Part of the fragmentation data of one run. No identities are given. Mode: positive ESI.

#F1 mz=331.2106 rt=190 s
idx	mass	RA (%)
1	79.0438	5
2	102.9723	5
3	105.0347	14
4	149.0332	4
5	149.0605	80
6	150.0633	16
7	157.0160	3
8	160.1337	4
9	180.0377	5
10	183.1150	6
11	192.1048	5
12	196.8545	3
13	206.0315	6
14	216.1269	6
15	253.0701	6
16	254.9799	7
17	256.1437	5
18	261.1004	6
19	270.9460	7
20	285.1076	5
21	289.0978	4
22	295.1004	4
23	301.1159	12
24	329.1779	5
25	331.2119	100

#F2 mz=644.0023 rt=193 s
idx	mass	RA (%)
1	90.9760	8
2	188.1518	8
3	215.1331	11
4	254.9416	11
5	255.1111	13
6	315.0429	10
7	317.0264	8
8	317.1160	9
9	331.1651	9
10	332.2176	9
11	345.0325	11
12	365.1282	8
13	373.0828	12
14	388.0401	11
15	438.5358	9
16	439.3730	8
17	452.1678	12
18	473.7273	9
19	496.8495	9
20	558.1637	9
21	581.9975	9
22	582.1581	9
23	589.2090	11
24	595.0081	8
25	596.2687	9
26	604.8116	15
27	641.2671	9
28	644.0090	100

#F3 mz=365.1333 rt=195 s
idx	mass	RA (%)
1	105.0386	9
2	122.0292	6
3	123.0603	8
4	137.1365	6
5	175.1418	9
6	180.0996	10
7	189.0779	12
8	195.9462	8
9	208.1034	8
10	215.0043	6
11	220.9535	6
12	241.2216	8
13	254.9229	6
14	266.1280	7
15	274.9447	6
16	281.0927	7
17	287.0503	7
18	300.9216	6
19	302.0224	7
20	305.1630	6
21	306.0279	6
22	319.1951	6
23	333.1220	6
24	339.2228	8
25	355.1890	8
26	356.6767	9
27	363.0785	13
28	365.1318	100

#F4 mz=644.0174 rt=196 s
idx	mass	RA (%)
1	130.0625	45
2	185.0611	37
3	204.8851	38
4	204.9659	37
5	242.1001	58
6	328.1451	42
7	331.9653	42
8	365.1091	43
9	415.2464	35
10	440.7167	54
11	473.9679	35
12	496.2326	72
13	497.8887	32
14	506.4524	34
15	518.7119	52
16	527.9428	37
17	540.0241	43
18	541.2151	37
19	553.2608	43
20	574.9163	35
21	602.0085	100
22	609.3207	52
23	622.0269	40
24	623.4931	71
25	640.3127	37
26	641.0375	43
27	641.3640	48
28	641.4966	37

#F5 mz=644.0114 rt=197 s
idx	mass	RA (%)
1	117.0540	7
2	139.0892	7
3	163.0636	11
4	197.1677	6
5	207.1121	7
6	208.1061	9
7	213.8537	10
8	249.1442	7
9	257.0388	7
10	260.9565	6
11	270.1010	6
12	303.1700	9
13	313.3837	7
14	339.0494	6
15	341.9896	7
16	359.1638	11
17	361.3924	6
18	362.0497	7
19	398.9789	8
20	402.0510	8
21	451.3412	7
22	509.5188	9
23	536.8568	9
24	554.2631	8
25	560.1788	9
26	575.9351	7
27	602.0389	7
28	644.0152	100

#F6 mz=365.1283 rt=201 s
idx	mass	RA (%)
1	120.0820	74
2	123.0281	53
3	126.0954	100
4	145.0914	82
5	166.0677	53
6	177.1623	76
7	184.0907	84
8	191.0255	53
9	195.9602	71
10	196.0146	87
11	198.0873	53
12	227.0635	55
13	231.0425	71
14	232.1173	61
15	233.1541	66
16	241.0512	53
17	262.1180	79
18	270.0731	55
19	276.2126	76
20	285.9155	63
21	298.9211	95
22	300.9861	74
23	309.1441	63
24	309.1954	53
25	314.9659	55
26	323.0401	89
27	325.1018	63
28	333.9830	58

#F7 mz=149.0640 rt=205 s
idx	mass	RA (%)
1	77.0378	14
2	77.0689	16
3	79.0547	13
4	88.9444	27
5	105.0342	100
6	106.0369	13
7	125.0387	15
8	126.9963	23
9	130.0833	38
10	131.0494	17
11	138.0331	17

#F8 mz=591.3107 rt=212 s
idx	mass	RA (%)
1	120.0862	14
2	136.0774	12
3	160.9902	9
4	173.0937	8
5	178.0893	9
6	204.9334	9
7	210.1162	10
8	225.1424	16
9	250.9305	9
10	333.1880	12
11	343.1634	100
12	344.1688	38
13	345.1516	10
14	345.1805	23
15	345.8980	9
16	402.7192	10
17	405.0344	9
18	459.9535	11
19	464.1477	10
20	467.2209	21
21	468.2485	13
22	470.2657	19
23	489.5051	11
24	529.9451	10
25	566.6719	11
26	567.4338	12
27	568.2505	10
28	591.3193	50

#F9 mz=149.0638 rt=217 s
idx	mass	RA (%)
1	105.0330	39
2	120.0821	5
3	122.0199	6
4	130.0110	5
5	137.0418	3
6	149.0598	100

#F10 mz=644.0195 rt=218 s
idx	mass	RA (%)
1	125.0654	73
2	149.0221	59
3	196.8801	66
4	197.0090	59
5	236.9632	78
6	237.0284	100
7	269.0164	83
8	288.1173	68
9	333.1538	78
10	346.6617	83
11	369.0834	59
12	398.9701	68
13	407.0399	73
14	427.0647	93
15	430.7735	63
16	461.0259	76
17	462.6994	76
18	465.3944	73
19	472.9637	59
20	511.0557	66
21	531.6321	68
22	548.9796	63
23	549.3066	59
24	561.3485	76
25	579.8195	88
26	584.2163	66
27	617.2277	81
28	638.3387	68

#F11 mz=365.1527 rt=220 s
idx	mass	RA (%)
1	99.0424	70
2	124.0725	73
3	163.0773	65
4	170.9954	49
5	185.1040	65
6	189.9827	62
7	209.0533	54
8	214.8381	92
9	215.0249	65
10	224.1362	97
11	224.9367	54
12	227.1269	46
13	238.0839	100
14	240.0309	59
15	269.1055	51
16	279.0145	76
17	282.1019	46
18	284.1165	70
19	289.0230	73
20	291.0786	70
21	298.0814	46
22	301.1040	46
23	305.0713	46
24	323.0903	62
25	323.1294	97
26	335.0912	59
27	349.2242	73
28	363.1774	65

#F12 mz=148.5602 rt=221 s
idx	mass	RA (%)
1	97.9646	13
2	100.0749	12
3	105.0328	100
4	108.9869	14
5	122.0176	18
6	124.0481	21

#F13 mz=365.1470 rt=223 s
idx	mass	RA (%)
1	97.9956	77
2	111.0621	100
3	116.0393	57
4	117.0771	74
5	131.0489	80
6	131.0772	71
7	149.0074	66
8	170.1001	89
9	191.0567	57
10	193.1022	100
11	201.1433	71
12	201.9688	86
13	213.1109	57
14	217.1065	57
15	229.0212	69
16	235.0748	69
17	239.0933	69
18	243.1477	80
19	247.1187	91
20	257.1239	91
21	264.1733	54
22	267.0274	77
23	271.0798	63
24	318.1503	97
25	319.2155	100
26	325.0359	83
27	329.0311	54
28	333.9023	77

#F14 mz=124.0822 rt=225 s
idx	mass	RA (%)
1	79.0560	100
2	83.0615	39
3	84.9595	70
4	102.9479	46
5	118.9570	56

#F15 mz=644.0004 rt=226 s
idx	mass	RA (%)
1	90.0621	49
2	160.1227	67
3	173.0141	47
4	189.1640	53
5	213.1169	73
6	236.0856	47
7	251.1560	71
8	257.0535	57
9	287.0323	51
10	295.1122	65
11	298.9387	47
12	325.9439	53
13	359.9962	63
14	395.1482	69
15	410.8596	59
16	412.1775	55
17	450.9085	51
18	501.9793	57
19	554.2908	100
20	573.3570	51
21	574.3896	74
22	580.8137	57
23	581.0243	49
24	605.9645	49
25	613.1383	53
26	626.3430	53
27	640.8103	59
28	642.3321	69

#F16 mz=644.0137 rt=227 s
idx	mass	RA (%)
1	98.0359	8
2	135.9181	9
3	141.0118	11
4	162.0515	9
5	191.0518	8
6	192.0276	11
7	203.0580	9
8	235.9741	8
9	296.9886	8
10	327.1585	11
11	335.0957	8
12	345.1752	12
13	352.0981	9
14	359.4164	8
15	399.1687	8
16	405.3548	12
17	423.8535	11
18	464.2975	10
19	465.1855	9
20	534.9291	11
21	541.2949	9
22	541.5211	9
23	546.3239	9
24	606.2609	9
25	637.2310	8
26	641.2430	13
27	642.3386	8
28	644.0042	100

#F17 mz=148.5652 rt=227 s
idx	mass	RA (%)
1	105.0339	100
2	126.9928	25
3	131.0906	54
4	146.0088	54

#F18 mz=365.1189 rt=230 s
idx	mass	RA (%)
1	84.0827	49
2	102.0631	39
3	102.9722	37
4	139.1120	37
5	153.9848	37
6	156.9757	30
7	197.1005	39
8	224.8842	37
9	227.0698	42
10	228.9596	28
11	237.0742	47
12	240.0026	32
13	244.1022	42
14	264.0334	46
15	274.0943	37
16	278.9489	28
17	302.1927	44
18	315.1442	42
19	324.1551	100
20	340.2135	46

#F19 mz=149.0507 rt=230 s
idx	mass	RA (%)
1	105.0324	100
2	106.0364	32
3	126.9939	21
4	132.0055	24
5	136.0447	21

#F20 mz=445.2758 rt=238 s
idx	mass	RA (%)
1	81.0323	10
2	100.0769	9
3	125.0304	9
4	165.0735	9
5	166.0877	8
6	197.0042	8
7	229.1154	8
8	253.1346	7
9	259.0222	8
10	268.1654	9
11	289.9474	9
12	293.1514	7
13	295.1862	9
14	327.1530	9
15	337.1918	8
16	340.1006	9
17	353.6786	9
18	356.0003	9
19	375.9001	9
20	391.1833	10
21	408.3340	8
22	420.6589	12
23	425.9904	8
24	442.2203	9
25	442.6764	10
26	443.2453	7
27	443.3387	14
28	445.2791	100

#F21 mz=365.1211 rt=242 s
idx	mass	RA (%)
1	108.0397	49
2	113.0554	51
3	163.0138	51
4	168.8609	38
5	180.9879	100
6	189.0526	43
7	194.9052	45
8	206.0688	41
9	207.1389	34
10	233.0796	38
11	238.1230	57
12	240.0213	49
13	255.0220	55
14	260.9517	38
15	275.1449	36
16	282.9190	34
17	285.1324	55
18	285.7346	60
19	292.8850	60
20	311.9413	34
21	316.9645	34
22	317.1319	36
23	324.9536	38
24	343.1655	66
25	347.2434	47

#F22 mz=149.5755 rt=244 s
idx	mass	RA (%)
1	105.0362	100
2	116.0040	13
3	122.0179	19
4	132.0012	11
5	137.0380	23
6	146.0320	24

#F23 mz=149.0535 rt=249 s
idx	mass	RA (%)
1	105.0328	100
2	127.0317	15
3	130.0036	13
4	130.0899	22
5	131.0905	15
6	132.0040	15
7	138.0307	17
8	142.9292	23
9	145.0351	14
10	145.9844	15

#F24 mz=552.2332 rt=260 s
idx	mass	RA (%)
1	136.0827	7
2	136.9201	7
3	156.0698	8
4	189.0883	8
5	254.9830	11
6	283.0576	7
7	307.9305	10
8	312.1988	7
9	323.1351	7
10	344.0407	7
11	362.1553	7
12	395.2287	21
13	411.2126	11
14	413.2373	33
15	431.2450	17
16	434.4756	7
17	438.4460	8
18	475.1615	11
19	493.1974	15
20	511.1475	8
21	511.2050	43
22	511.5104	9
23	529.0211	7
24	529.2158	100
25	530.2149	24
26	531.2097	20
27	550.2053	7
28	552.2338	15

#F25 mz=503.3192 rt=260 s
idx	mass	RA (%)
1	86.0972	7
2	109.0968	7
3	113.0590	8
4	148.0056	10
5	186.0256	9
6	248.0533	7
7	256.0230	8
8	291.1497	7
9	303.1765	6
10	317.9986	7
11	354.8939	7
12	355.9157	6
13	378.9953	10
14	394.9525	9
15	398.0911	9
16	403.0293	7
17	416.3145	8
18	426.2619	11
19	428.1852	7
20	429.2580	9
21	429.5081	8
22	450.9706	7
23	462.0661	9
24	486.2374	8
25	487.0095	6
26	494.0203	11
27	501.3368	11
28	503.3138	100

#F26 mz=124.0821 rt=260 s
idx	mass	RA (%)
1	84.9596	100

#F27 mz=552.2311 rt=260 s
idx	mass	RA (%)
1	160.9893	5
2	161.1310	5
3	279.1083	4
4	279.1710	4
5	290.1241	5
6	313.9258	5
7	358.2848	5
8	392.9333	5
9	395.2270	13
10	396.2218	9
11	413.2330	39
12	415.2446	7
13	421.0941	6
14	430.7036	5
15	431.2480	21
16	461.7893	4
17	464.9958	5
18	490.9972	4
19	493.1883	30
20	494.1952	16
21	495.1910	6
22	511.2054	23
23	512.2089	18
24	529.2153	100
25	530.2195	22
26	531.2057	8
27	538.2837	5
28	550.1561	4

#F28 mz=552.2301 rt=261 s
idx	mass	RA (%)
1	149.0715	8
2	199.0403	6
3	199.1057	6
4	201.1605	9
5	207.9708	6
6	235.0679	7
7	267.0871	7
8	309.1088	7
9	315.1470	8
10	339.1951	7
11	395.2180	12
12	396.2309	17
13	413.2362	52
14	414.2377	16
15	419.1248	8
16	431.2470	46
17	449.2513	13
18	493.1874	50
19	494.1925	13
20	511.2080	22
21	512.2074	21
22	515.2225	8
23	529.1566	7
24	529.2120	100
25	530.2155	31
26	531.2103	16
27	532.2056	10
28	544.7066	6

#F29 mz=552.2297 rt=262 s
idx	mass	RA (%)
1	126.0694	5
2	136.9230	6
3	180.1030	5
4	208.1011	7
5	251.0972	8
6	261.1550	4
7	306.3438	5
8	336.1537	5
9	394.3430	4
10	395.2298	21
11	413.2368	43
12	414.2447	6
13	431.2477	13
14	432.2417	6
15	469.0767	5
16	469.5759	4
17	486.2921	5
18	493.1792	11
19	494.1996	8
20	511.1996	23
21	512.2147	10
22	513.1910	6
23	529.2107	100
24	530.1652	7
25	530.2131	29
26	531.2037	12
27	535.3593	6
28	547.2319	6

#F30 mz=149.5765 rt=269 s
idx	mass	RA (%)
1	77.0364	38
2	84.9602	65
3	95.0491	45
4	97.9903	38
5	105.0329	100
6	106.0435	50
7	118.0266	43
8	121.0206	30
9	132.0070	72
10	132.0399	68
11	146.0247	40

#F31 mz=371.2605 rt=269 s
idx	mass	RA (%)
1	81.0722	29
2	83.0908	43
3	119.0871	60
4	134.1055	34
5	149.1353	31
6	159.1181	95
7	185.1302	29
8	195.0755	34
9	201.1713	46
10	212.1494	40
11	213.9636	34
12	223.1438	35
13	227.1433	34
14	231.0925	30
15	231.1693	29
16	243.9242	33
17	247.1714	37
18	247.9469	55
19	301.2078	29
20	324.1259	32
21	343.1822	33
22	348.9969	46
23	349.8405	49
24	349.9704	34
25	353.2407	40
26	355.2086	33
27	355.2579	100
28	356.2573	31

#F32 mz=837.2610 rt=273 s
idx	mass	RA (%)
1	139.0378	8
2	206.9896	7
3	212.0502	12
4	255.7631	10
5	331.1560	9
6	337.1024	7
7	344.1647	8
8	355.2672	15
9	426.3242	15
10	431.2644	16
11	432.2727	8
12	447.0225	9
13	449.2866	8
14	483.2432	7
15	499.3184	8
16	516.0700	7
17	545.6454	8
18	555.2708	7
19	585.6791	9
20	619.2385	7
21	646.8048	8
22	650.8543	7
23	714.1082	8
24	766.3665	8
25	784.8681	11
26	802.4986	10
27	811.9595	7
28	837.2614	100

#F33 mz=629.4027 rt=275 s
idx	mass	RA (%)
1	82.9439	7
2	138.0421	9
3	139.0773	10
4	140.9337	13
5	149.0961	8
6	174.8583	8
7	176.0221	7
8	192.1017	11
9	241.0262	8
10	254.9574	11
11	255.1293	8
12	270.1786	7
13	285.0207	8
14	337.1081	7
15	339.2210	8
16	417.0123	7
17	431.2847	11
18	437.3246	7
19	468.1972	8
20	497.1211	8
21	526.0104	9
22	552.9886	8
23	559.1536	8
24	571.9758	12
25	586.0062	8
26	617.0670	14
27	627.3959	10
28	629.4045	100

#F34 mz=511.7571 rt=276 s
idx	mass	RA (%)
1	129.0515	7
2	135.1162	15
3	142.9488	8
4	155.1096	7
5	159.1120	7
6	164.0764	7
7	189.1609	9
8	202.1603	12
9	207.0334	10
10	279.0354	11
11	333.9848	9
12	335.0149	7
13	395.0540	8
14	401.9788	8
15	412.1245	10
16	425.0858	18
17	452.8759	11
18	475.2457	7
19	479.2462	10
20	481.0866	29
21	491.7407	11
22	491.7675	10
23	492.8405	7
24	500.1717	8
25	500.2491	100
26	500.7449	43
27	501.2507	13
28	511.7553	17

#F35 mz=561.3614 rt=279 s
idx	mass	RA (%)
1	156.8622	9
2	168.0384	28
3	211.0161	7
4	217.1895	8
5	241.1308	12
6	264.1500	11
7	272.9948	10
8	297.1346	7
9	299.1461	11
10	299.9414	7
11	303.1657	8
12	337.1147	7
13	338.1143	12
14	356.0206	7
15	368.2253	13
16	371.0862	7
17	397.1739	7
18	399.0527	8
19	413.2403	11
20	432.2720	8
21	458.8869	7
22	474.0419	7
23	477.2180	9
24	478.2790	8
25	485.1473	8
26	539.1228	8
27	545.6406	13
28	561.3665	100

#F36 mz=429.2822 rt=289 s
idx	mass	RA (%)
1	97.1027	7
2	100.1154	8
3	107.0910	10
4	130.0888	7
5	139.0757	7
6	140.9964	7
7	143.0548	6
8	150.8991	8
9	151.0740	6
10	160.9406	8
11	181.1233	8
12	216.9859	7
13	237.0633	8
14	240.8601	6
15	241.1981	8
16	268.9488	9
17	271.9441	8
18	278.9768	8
19	282.9605	6
20	312.9172	8
21	314.9416	6
22	341.9878	6
23	347.1626	6
24	372.9876	6
25	380.9683	7
26	427.1930	9
27	427.3505	6
28	429.2800	100

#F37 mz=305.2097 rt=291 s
idx	mass	RA (%)
1	101.0624	5
2	130.0472	4
3	140.0697	4
4	149.0589	3
5	152.0185	3
6	158.9663	5
7	165.0030	5
8	176.0369	3
9	179.1102	5
10	196.9812	4
11	209.0173	3
12	214.0670	4
13	219.0315	5
14	225.1305	6
15	226.0100	4
16	238.9957	5
17	240.9176	4
18	247.1696	4
19	255.9834	4
20	257.8888	6
21	259.1221	3
22	264.9715	6
23	280.1038	6
24	285.0763	5
25	295.1494	3
26	303.2679	4
27	303.6679	6
28	305.2105	100

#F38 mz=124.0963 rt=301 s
idx	mass	RA (%)
1	123.0543	6
2	123.0919	29
3	124.0884	100

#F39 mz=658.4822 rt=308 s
idx	mass	RA (%)
1	99.0759	8
2	115.0769	14
3	117.0404	11
4	117.0910	100
5	155.1084	13
6	175.1327	63
7	176.1409	18
8	233.1759	47
9	238.1106	8
10	241.9662	8
11	251.1692	7
12	291.1331	7
13	291.2291	10
14	292.2293	9
15	298.9578	8
16	349.2650	27
17	392.1984	7
18	420.2671	7
19	467.0132	11
20	474.0399	10
21	494.2750	7
22	519.3536	9
23	521.8936	7
24	576.3380	7
25	582.5833	7
26	583.0664	8
27	610.2272	9
28	638.6025	10

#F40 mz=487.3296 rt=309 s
idx	mass	RA (%)
1	124.0787	6
2	140.0685	10
3	149.1339	6
4	156.0415	5
5	168.0361	5
6	253.0485	6
7	257.1129	6
8	271.1150	10
9	291.1612	7
10	295.1370	14
11	299.1393	6
12	335.1508	8
13	357.2946	8
14	357.3323	6
15	391.1763	6
16	403.7782	7
17	410.1963	6
18	422.2412	6
19	433.0411	6
20	438.2721	13
21	442.2546	6
22	449.2442	10
23	455.0377	6
24	457.2365	6
25	457.3002	6
26	461.9939	6
27	485.2786	13
28	487.3300	100

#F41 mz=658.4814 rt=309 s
idx	mass	RA (%)
1	117.0928	100
2	135.1171	7
3	175.1360	65
4	197.1344	9
5	231.1407	8
6	233.1735	14
7	234.1897	7
8	291.2165	11
9	343.1650	12
10	349.2566	8
11	357.2842	22
12	431.2428	14
13	449.2621	17
14	454.2351	8
15	459.3595	11
16	493.0692	9
17	493.2708	10
18	509.3117	8
19	509.5224	10
20	533.2991	8
21	538.2042	8
22	554.9346	8
23	573.8770	9
24	609.2756	8
25	612.0403	9
26	627.1384	7
27	632.1814	8
28	658.4750	10

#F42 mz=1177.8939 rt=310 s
idx	mass	RA (%)
1	357.2816	100
2	358.2845	28
3	375.2920	9
4	785.5975	28
5	786.6017	14
6	787.6074	5

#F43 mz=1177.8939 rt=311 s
idx	mass	RA (%)
1	357.2817	100
2	358.2841	24
3	375.2927	11
4	785.5963	30
5	786.6019	20
6	787.6057	5

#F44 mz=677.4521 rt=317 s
idx	mass	RA (%)
1	140.0700	7
2	149.0533	10
3	171.1188	8
4	175.0408	6
5	186.9065	6
6	265.9218	8
7	266.2957	6
8	291.0711	6
9	337.1052	10
10	338.1084	12
11	365.1527	26
12	384.7186	7
13	397.0619	8
14	406.9390	7
15	410.0999	8
16	415.0124	7
17	425.0229	7
18	454.9216	8
19	512.3040	6
20	536.5431	8
21	538.5295	13
22	592.9191	8
23	596.2238	8
24	627.0193	7
25	631.1363	9
26	639.1160	7
27	675.1750	8
28	677.4467	100

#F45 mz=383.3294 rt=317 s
idx	mass	RA (%)
1	81.0753	18
2	86.0957	10
3	109.1026	9
4	113.0008	11
5	113.9686	10
6	159.0134	18
7	163.1528	22
8	175.1478	11
9	180.9906	10
10	201.1641	11
11	207.1008	9
12	211.0847	9
13	215.1827	22
14	217.2034	9
15	227.1826	9
16	279.0269	10
17	287.2385	15
18	288.2455	10
19	289.1529	9
20	347.0101	9
21	358.9485	10
22	368.1978	11
23	371.0189	9
24	374.1243	10
25	381.1258	10
26	381.1839	9
27	381.2266	13
28	383.3311	100

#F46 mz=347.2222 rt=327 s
idx	mass	RA (%)
1	87.0438	4
2	109.1025	5
3	111.0795	5
4	121.0636	4
5	126.1031	4
6	163.1497	3
7	164.0142	3
8	171.0738	5
9	182.9214	4
10	203.0768	5
11	207.0247	4
12	221.0867	5
13	223.1906	4
14	242.0753	5
15	256.8964	4
16	260.0717	4
17	277.2220	3
18	305.1566	4
19	309.0974	4
20	325.1721	6
21	331.1946	3
22	344.4133	3
23	344.6505	3
24	347.2170	100

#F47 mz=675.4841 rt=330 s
idx	mass	RA (%)
1	101.0556	8
2	123.1206	5
3	130.0654	6
4	217.1982	7
5	220.0387	7
6	251.0274	6
7	264.8637	5
8	293.2032	6
9	300.1997	7
10	315.1685	7
11	337.1008	16
12	349.2374	100
13	350.2353	13
14	350.2596	9
15	351.2506	9
16	364.2136	7
17	365.1388	9
18	389.1115	8
19	405.9603	7
20	407.1767	7
21	449.2151	6
22	538.5179	10
23	549.8202	6
24	614.2672	7
25	633.6625	7
26	672.1221	5
27	673.4618	6
28	675.4790	7

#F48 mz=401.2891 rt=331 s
idx	mass	RA (%)
1	115.9612	5
2	122.0599	7
3	141.0920	6
4	148.8992	4
5	154.0211	5
6	159.0243	5
7	166.0854	5
8	178.9880	4
9	215.0206	6
10	220.1313	4
11	247.9494	7
12	264.2784	10
13	276.9303	5
14	277.1459	5
15	281.0154	6
16	293.0085	7
17	294.1809	7
18	296.9143	5
19	313.2099	5
20	339.1019	6
21	349.2639	5
22	357.1696	6
23	366.3095	8
24	382.0205	6
25	384.2856	5
26	384.3233	5
27	399.3113	8
28	401.2889	100

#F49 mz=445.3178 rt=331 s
idx	mass	RA (%)
1	89.0038	7
2	177.0201	8
3	177.0823	7
4	179.0308	5
5	180.1017	6
6	201.0817	6
7	216.0976	6
8	235.9659	12
9	249.1175	10
10	265.1368	10
11	279.2194	12
12	299.2009	5
13	331.0177	11
14	365.3190	7
15	367.0575	7
16	376.8589	6
17	381.1747	8
18	388.1617	5
19	399.2028	7
20	401.2621	7
21	429.2918	6
22	443.3356	10
23	445.3139	100

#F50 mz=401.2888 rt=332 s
idx	mass	RA (%)
1	80.9471	5
2	83.0864	8
3	108.0461	5
4	119.0686	5
5	126.0977	11
6	151.9830	5
7	177.9981	6
8	189.0127	5
9	195.9877	7
10	240.9694	6
11	274.0647	6
12	299.1427	6
13	309.9499	5
14	310.1347	6
15	327.3124	5
16	353.1918	6
17	354.2820	6
18	367.0031	8
19	381.0252	7
20	384.2659	8
21	384.3031	7
22	386.3315	5
23	393.0038	6
24	399.0909	6
25	399.2417	5
26	399.3125	15
27	399.3568	6
28	401.2871	100

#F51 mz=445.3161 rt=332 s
idx	mass	RA (%)
1	103.0766	11
2	113.0621	6
3	117.9962	7
4	148.0585	7
5	165.0955	4
6	192.9369	5
7	219.0681	7
8	265.1085	4
9	266.9679	5
10	267.2642	5
11	273.0022	8
12	299.0822	4
13	303.1292	8
14	314.9564	5
15	323.2770	5
16	323.8994	7
17	335.3026	9
18	381.0367	6
19	385.1954	6
20	388.0047	8
21	393.2495	6
22	410.3201	5
23	430.3495	5
24	433.6541	5
25	435.2233	8
26	443.1485	6
27	443.3333	9
28	445.3172	100

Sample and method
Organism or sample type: Homo sapiens
Instrument: impact
Preparation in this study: Dry fecal swabs extracted with ethanol-water (9:1), internal standards sulfamethizole and sulfachloropyridazine; C18 reverse-phase UHPLC, Bruker Maxis Impact HD, ESI positive LC-MS/MS.
Extract: ethanol-water (9:1)
Time: day 12
Method: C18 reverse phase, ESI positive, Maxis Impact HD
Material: feces
Clinical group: healthy
Project: Malawi Legume Study
MassIVE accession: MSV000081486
